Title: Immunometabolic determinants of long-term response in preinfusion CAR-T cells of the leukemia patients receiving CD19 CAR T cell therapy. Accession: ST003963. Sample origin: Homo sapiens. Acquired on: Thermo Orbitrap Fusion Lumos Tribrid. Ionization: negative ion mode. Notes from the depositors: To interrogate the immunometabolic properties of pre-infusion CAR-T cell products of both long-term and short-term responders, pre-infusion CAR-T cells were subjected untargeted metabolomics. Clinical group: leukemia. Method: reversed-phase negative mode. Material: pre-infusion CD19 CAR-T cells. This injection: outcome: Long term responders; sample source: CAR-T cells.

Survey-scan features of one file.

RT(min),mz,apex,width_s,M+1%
1.59,251.822,5.5e4,7,-
1.59,193.816,5.5e4,4,-
1.59,255.861,5.4e4,3,-
1.59,371.901,5.0e4,6,-
1.59,309.880,4.8e4,6,-
1.59,136.895,4.7e4,6,-
1.59,239.903,4.5e4,6,-
1.59,351.844,2.4e5,3,-
1.59,226.979,1.9e5,4,-
1.59,285.853,1.7e5,3,-
1.59,353.841,1.4e5,3,-
1.59,201.999,1.1e5,6,-
1.59,180.973,9.6e4,5,-
1.59,231.885,8.8e4,5,-
1.59,309.901,8.4e4,3,-
1.59,420.841,7.0e4,6,-
1.59,342.825,5.3e4,6,-
1.59,258.916,5.3e4,6,-
1.59,257.858,5.1e4,4,-
1.59,384.936,5.1e4,3,-
1.60,212.911,1.1e5,6,-
1.62,512.961,3.3e5,3,24
1.62,112.989,3.2e5,4,-
1.62,199.039,2.9e5,3,-
1.62,434.945,2.8e5,3,37
1.62,485.974,2.6e5,3,22
1.62,482.031,2.5e5,3,-
1.62,114.934,2.3e5,6,-
1.62,746.032,2.0e5,2,40
1.62,112.999,1.8e5,3,5
1.62,202.102,1.2e5,6,-
1.62,201.352,1.1e5,6,-
1.62,768.014,1.1e5,2,-
1.62,202.810,1.1e5,5,-
1.62,502.932,1.0e5,4,42
1.62,368.038,9.8e4,3,-
1.62,116.933,9.8e4,15,-
1.62,773.061,9.6e4,2,-
1.62,470.921,9.5e4,3,-
1.62,782.009,9.3e4,2,-
1.62,580.949,9.2e4,3,-
1.62,436.026,9.1e4,3,-
1.62,460.049,9.0e4,3,-
1.62,443.987,8.8e4,3,-
1.62,472.003,7.7e4,3,-
1.62,436.052,7.4e4,3,-
1.62,442.978,7.2e4,2,-
1.62,437.951,6.5e4,3,-
1.62,496.945,6.3e4,4,-
1.62,472.918,6.1e4,3,-
1.62,504.013,6.1e4,4,-
1.62,813.078,6.0e4,2,-
1.62,783.089,5.9e4,2,-
1.62,431.034,5.9e4,3,-
1.62,467.963,5.9e4,4,-
1.62,561.901,5.8e4,3,-
1.62,449.977,5.7e4,2,-
1.62,516.904,5.4e4,3,-
1.62,835.061,5.2e4,2,-
1.62,803.990,4.8e4,2,-
1.62,545.906,4.8e4,4,-
1.62,458.034,4.7e4,5,-
1.62,523.974,4.7e4,5,-
1.62,570.920,4.6e4,3,-
1.62,490.978,4.6e4,3,-
1.62,493.985,4.5e4,2,-
1.62,534.870,4.3e4,3,-
1.62,565.940,4.3e4,3,-
1.62,480.950,4.2e4,4,-
1.64,178.291,4.4e4,3,-
1.65,202.096,2.8e5,3,-
1.65,202.099,2.6e5,3,-
1.65,201.685,2.4e5,5,-
1.65,202.476,1.6e5,5,-
1.65,202.106,1.2e5,3,-
1.65,709.115,9.5e4,2,28
1.65,731.097,5.4e4,2,-
1.66,384.033,2.2e5,5,10
1.66,461.976,1.3e5,5,20
1.66,119.035,4.6e4,3,-
1.67,115.921,1.5e5,2,-
1.67,489.000,5.5e4,4,-
1.67,458.071,5.4e4,4,-
1.68,201.684,1.9e5,10,-
1.68,202.472,1.4e5,5,-
1.69,125.873,3.1e5,3,-
1.69,112.999,2.6e5,3,-
1.69,201.040,2.2e5,4,-
1.69,188.950,1.7e5,8,-
1.69,189.958,4.9e4,8,-
1.69,173.963,4.2e4,7,-
1.70,215.886,3.3e5,7,-
1.70,171.947,3.3e5,7,-
1.70,231.968,3.1e5,5,-
1.70,127.870,2.4e5,3,-
1.70,243.968,1.8e5,6,-
1.70,146.983,1.8e5,7,-
1.70,223.918,1.6e5,8,-
1.70,208.983,1.0e5,8,-
1.70,255.822,8.4e4,9,-
